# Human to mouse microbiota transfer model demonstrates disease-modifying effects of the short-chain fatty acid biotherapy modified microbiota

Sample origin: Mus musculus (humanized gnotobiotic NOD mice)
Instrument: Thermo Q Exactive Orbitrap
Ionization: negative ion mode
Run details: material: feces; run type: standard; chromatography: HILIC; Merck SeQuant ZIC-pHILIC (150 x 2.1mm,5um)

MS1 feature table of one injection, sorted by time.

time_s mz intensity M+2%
902 597.386 3.0e4 -
903 533.253 6.6e4 -
903 362.367 3.4e4 -
903 381.928 3.2e4 -
904 387.016 3.0e4 -
905 662.753 3.7e4 -
907 289.903 4.6e4 -
907 100.978 3.3e4 -
907 432.815 3.1e4 -
909 140.919 9.4e4 -
909 395.352 4.1e4 -
909 423.830 3.6e4 -
910 687.746 3.3e4 -
910 626.779 3.2e4 -
911 100.992 3.8e4 -
911 223.918 3.3e4 -
912 132.030 3.6e4 -
913 561.783 5.0e4 -
913 653.744 3.3e4 -
914 484.848 6.3e4 -
915 211.001 3.7e4 -
915 362.367 3.6e4 -
915 634.762 3.4e4 -
915 138.914 3.1e4 -
916 478.830 6.5e4 -
916 363.860 3.1e4 -
917 558.775 5.8e4 -
917 595.783 3.7e4 -
917 523.819 3.6e4 -
917 415.845 3.5e4 -
918 246.930 1.3e5 -
918 400.843 3.2e4 -
918 662.753 3.2e4 -
919 159.030 1.3e5 -
919 412.848 4.1e4 -
919 354.378 3.3e4 -
919 212.958 3.1e4 -
920 342.866 3.2e4 -
920 508.803 7.2e4 -
920 408.855 4.1e4 -
920 695.731 3.6e4 -
920 473.807 3.2e4 -
921 614.764 3.2e4 -
921 628.764 3.2e4 -
921 534.792 3.1e4 -
922 478.828 6.2e4 -
924 146.986 4.4e4 -
924 511.814 3.5e4 -
926 296.038 3.3e4 -
926 267.908 3.2e4 -
926 378.853 3.1e4 -
927 611.757 4.5e4 -
927 734.721 3.5e4 -
927 309.384 3.1e4 -
927 650.733 3.1e4 -
929 642.750 4.3e4 -
929 509.812 3.0e4 -
930 628.770 4.2e4 -
931 180.958 1.5e5 -
931 277.896 3.6e4 -
932 556.780 5.4e4 -
932 119.050 3.9e4 -
933 309.881 3.7e4 -
933 698.738 3.0e4 -
934 289.388 4.1e4 -
935 622.753 8.8e4 -
935 525.790 5.2e4 -
935 512.824 3.5e4 -
935 466.816 3.1e4 -
936 528.800 6.6e4 -
936 340.872 3.1e4 -
937 509.812 3.4e4 -
938 378.878 3.0e4 -
939 455.820 8.7e4 -
939 664.739 4.6e4 -
939 100.996 3.8e4 -
939 673.738 3.1e4 -
939 714.712 3.0e4 -
942 147.030 7.3e4 -
942 581.781 4.4e4 -
943 612.795 5.4e4 -
943 395.352 3.6e4 -
943 650.735 3.0e4 -
944 728.714 3.5e4 -
944 363.860 3.1e4 -
945 712.739 3.9e4 -
946 631.755 3.5e4 -
947 706.726 6.0e4 -
947 460.800 3.0e4 -
948 422.834 1.0e5 -
948 703.720 3.2e4 -
949 299.882 1.2e5 -
950 296.884 5.0e4 -
950 465.817 3.0e4 -
951 400.842 3.0e4 -
951 143.035 3.0e4 -
952 100.978 3.1e4 -
953 161.046 1.5e5 -
953 243.049 5.2e4 -
953 179.056 4.8e4 -
953 101.024 3.2e4 -
954 228.205 3.0e4 -
955 104.035 4.5e4 -
955 160.936 4.5e4 -
955 478.830 4.2e4 -
955 148.040 3.7e4 -
955 662.746 3.6e4 -
956 236.406 3.0e4 -
957 408.854 3.0e4 -
960 133.018 4.1e4 -
960 416.818 3.4e4 -
960 392.043 3.1e4 -
961 370.848 3.1e4 -
962 385.825 3.0e4 -
963 100.978 3.5e4 -
963 512.823 3.2e4 -
963 592.776 3.0e4 -
964 432.815 6.7e4 -
964 505.794 6.5e4 -
964 308.061 4.7e4 -
964 466.817 3.1e4 -
964 584.791 3.0e4 -
965 433.829 6.9e4 -
965 370.061 4.4e4 -
965 684.737 4.1e4 -
965 182.956 3.0e4 -
966 360.852 5.9e4 -
966 578.772 4.8e4 -
966 650.735 4.8e4 -
966 329.882 3.1e4 -
966 639.740 3.0e4 -
967 196.061 9.5e4 -
968 692.723 3.1e4 -
968 656.746 3.8e4 -
968 552.759 3.7e4 -
969 642.750 3.5e4 -
969 248.413 3.3e4 -
970 208.062 7.1e4 -
970 586.758 3.8e4 -
972 534.789 3.2e4 -
973 569.770 3.4e4 -
973 778.681 3.3e4 -
973 100.992 3.0e4 -
974 465.819 3.0e4 -
975 139.976 1.3e5 -
975 96.960 1.1e5 -
975 95.986 9.0e4 -
975 555.767 3.9e4 -
975 178.934 3.5e4 -
975 342.868 3.1e4 -
976 444.826 5.1e4 -
976 309.384 3.5e4 -
976 653.744 3.2e4 -
976 714.712 3.0e4 -
977 547.780 6.1e4 -
977 556.779 5.6e4 -
978 510.772 7.2e4 -
978 134.973 4.9e4 -
978 309.880 4.0e4 -
978 575.764 3.6e4 -
978 639.739 3.3e4 -
978 661.730 3.2e4 -
978 722.701 3.1e4 -
979 452.811 9.4e4 -
979 232.925 5.3e4 -
979 616.736 5.2e4 -
979 567.776 4.3e4 -
979 396.822 3.1e4 -
980 296.874 1.4e5 -
980 94.970 3.2e4 -
980 400.841 3.0e4 -
980 246.899 3.0e4 -
981 368.839 3.0e4 -
982 536.786 5.7e4 -
982 463.807 5.3e4 -
982 566.760 4.0e4 -
982 656.743 3.7e4 -
982 277.895 3.5e4 -
982 450.841 3.2e4 -
982 223.918 3.1e4 -
983 516.789 1.4e5 -
983 103.004 1.2e5 -
983 483.803 6.0e4 -
983 502.785 5.2e4 -
983 664.738 3.3e4 -
983 672.719 3.2e4 -
983 534.792 3.1e4 -
983 146.025 3.0e4 -
984 278.881 9.1e4 -
984 374.831 3.9e4 -
984 460.799 3.2e4 -
984 608.749 3.2e4 -
985 484.799 3.5e4 -
986 138.941 1.1e5 -
986 370.847 3.5e4 -
987 491.790 4.1e4 -
987 581.782 4.1e4 -
987 142.963 3.1e4 -
988 650.734 4.6e4 -
988 619.745 3.4e4 -
989 450.815 1.5e5 -
989 402.838 1.2e5 -
989 427.813 5.1e4 -
989 395.853 3.7e4 -
989 638.728 3.6e4 -
989 307.870 3.2e4 -
990 426.083 4.0e4 -
990 94.991 3.5e4 -
990 236.406 3.2e4 -
991 260.880 8.0e4 -
991 513.781 3.5e4 -
991 206.911 3.5e4 -
991 362.366 3.0e4 -
991 366.844 1.3e5 -
991 572.757 3.9e4 -
991 100.992 3.2e4 -
992 466.818 3.4e4 -
994 118.958 4.9e4 -
994 594.745 3.3e4 -
995 263.888 5.8e4 -
995 589.768 3.9e4 -
995 415.347 3.1e4 -
996 377.839 6.8e4 -
996 347.884 3.7e4 -
997 404.808 5.4e4 -
997 522.778 4.5e4 -
997 220.887 4.5e4 -
998 412.848 3.4e4 -
998 468.825 3.1e4 -
998 284.268 3.0e4 -
999 357.843 6.2e4 -
999 426.798 4.8e4 -
1001 182.931 1.1e5 -
1001 304.860 9.2e4 -
1001 672.721 3.2e4 -
1002 416.818 3.6e4 -
1003 346.847 1.1e5 -
1003 326.851 5.3e4 -
1003 294.878 3.6e4 -
1003 597.755 3.5e4 -
1003 634.761 3.1e4 -
1004 200.942 1.1e5 -
1004 764.050 8.4e4 -
1004 162.948 4.6e4 -
1004 532.764 3.8e4 -
1004 744.071 3.7e4 -
1004 396.822 3.3e4 -
1005 313.862 8.3e4 -
1005 116.951 3.7e4 -
1005 94.970 3.5e4 -
1006 380.847 5.8e4 -
1007 172.917 1.5e5 -
1008 369.852 1.3e5 -
1009 309.506 9.6e4 -
1009 293.865 5.9e4 -
1009 413.833 5.1e4 -
1009 728.705 3.4e4 -
1009 159.066 3.0e4 -
1010 399.829 8.3e4 -
1010 360.827 3.8e4 -
1010 94.992 3.2e4 -
1010 100.998 3.0e4 -
1011 96.985 3.9e4 -
1011 338.838 3.7e4 -
1011 156.952 3.5e4 -
1011 374.831 3.1e4 -
1012 642.749 3.4e4 -
1013 121.041 4.8e4 -
1015 179.056 9.2e4 -
1015 289.903 3.0e4 -
1017 535.290 5.8e4 -
1018 136.543 5.0e4 -
1018 102.020 3.9e4 -
1018 342.386 3.8e4 -
1018 362.383 3.1e4 -
1018 100.978 3.0e4 -
1019 207.984 9.1e4 -
1019 201.967 5.6e4 -
1019 273.956 4.7e4 -
1019 307.931 4.2e4 -
1019 395.369 3.9e4 -
1019 241.959 3.7e4 -
1020 440.132 8.2e4 -
1020 208.935 8.1e4 -
1020 329.913 4.4e4 -
1020 313.948 3.7e4 -
1020 395.885 3.6e4 -
1021 219.563 5.9e4 -
1021 296.075 4.0e4 -
1021 534.795 3.1e4 -
1022 292.412 5.0e4 -
1022 210.932 4.4e4 -
1022 335.930 3.2e4 -
1024 401.901 3.7e4 -
1025 453.334 4.2e4 -
1027 537.287 3.3e4 -
1027 650.733 3.0e4 -
1028 396.822 3.7e4 -
1028 520.812 3.6e4 -
1031 468.824 3.6e4 -
1032 526.785 3.1e4 -
1034 409.826 3.3e4 -
1036 566.759 3.7e4 -
1036 522.778 3.7e4 -
1038 175.088 1.0e5 -
1038 356.844 3.0e4 -
1040 197.018 5.5e4 -
1040 325.876 4.3e4 -
1040 100.973 3.9e4 -
1040 594.745 3.8e4 -
1041 94.987 3.0e4 -
1042 115.004 4.1e4 -
1042 367.840 4.1e4 -
1043 426.116 3.4e4 -
1044 703.719 3.8e4 -
1045 526.786 3.4e4 -
1046 416.817 4.3e4 -
1046 370.847 3.2e4 -
1047 407.816 3.9e4 -
1048 179.056 7.9e4 -
1048 567.776 4.3e4 -
1049 578.772 5.0e4 -
1049 438.808 4.2e4 -
1049 597.753 3.9e4 -
1049 564.766 3.1e4 -
1050 572.755 4.9e4 -
1050 502.785 4.2e4 -
1050 628.749 3.8e4 -
1050 248.413 3.1e4 -
1051 469.799 5.2e4 -
1051 390.844 3.0e4 -
1053 289.903 3.4e4 -
1053 478.830 3.4e4 -
1053 214.934 3.0e4 -
1054 280.905 7.5e4 -
1054 444.797 6.6e4 -
1054 458.829 3.3e4 -
1055 411.839 1.3e5 -
1055 522.779 4.2e4 -
1055 425.843 4.2e4 -
1055 650.733 3.4e4 -
1055 589.767 3.4e4 -
1055 460.799 3.1e4 -
1055 358.856 1.5e5 -
1056 188.954 6.3e4 -
1056 378.831 4.0e4 -
1056 684.738 3.5e4 -
1057 391.842 1.2e5 -
1057 461.812 9.2e4 -
1057 472.806 9.0e4 -
1058 544.770 5.3e4 -
1058 429.825 4.1e4 -
1058 480.795 4.0e4 -
1058 700.710 4.0e4 -
1058 636.733 3.6e4 -
1058 254.926 3.1e4 -
1059 316.869 1.1e5 -
1059 617.752 3.5e4 -
1059 620.757 3.3e4 -
1059 320.897 3.0e4 -
1059 642.747 3.0e4 -
1060 728.709 3.2e4 -
1060 267.908 3.2e4 -
1061 419.826 8.5e4 -
1061 550.787 5.0e4 -
1061 511.785 4.5e4 -
1061 575.763 4.3e4 -
1061 370.848 3.0e4 -
1062 297.886 7.4e4 -
1062 570.783 4.0e4 -
1062 722.705 3.2e4 -
1062 314.858 3.0e4 -
1063 403.851 5.7e4 -
1063 552.758 3.9e4 -
1063 309.384 3.2e4 -
1063 277.895 3.1e4 -
1065 96.977 1.4e5 -
1065 525.790 5.2e4 -
1065 515.792 3.7e4 -
1067 339.361 3.0e4 -
1068 449.803 5.3e4 -
1068 378.853 4.4e4 -
1068 506.801 3.9e4 -
1068 303.903 3.0e4 -
1069 154.947 1.0e5 -
1069 400.842 3.7e4 -
1069 484.798 3.3e4 -
1070 388.833 1.5e5 -
1070 523.779 3.2e4 -
1071 202.919 1.4e5 -
1071 486.811 5.2e4 -
1071 550.786 4.8e4 -
1071 603.770 3.6e4 -
1071 239.930 3.0e4 -
1072 232.896 1.0e5 -
1072 227.916 9.7e4 -
1072 196.936 9.5e4 -
1072 441.815 7.8e4 -
1072 497.102 4.9e4 -
1072 342.866 3.5e4 -
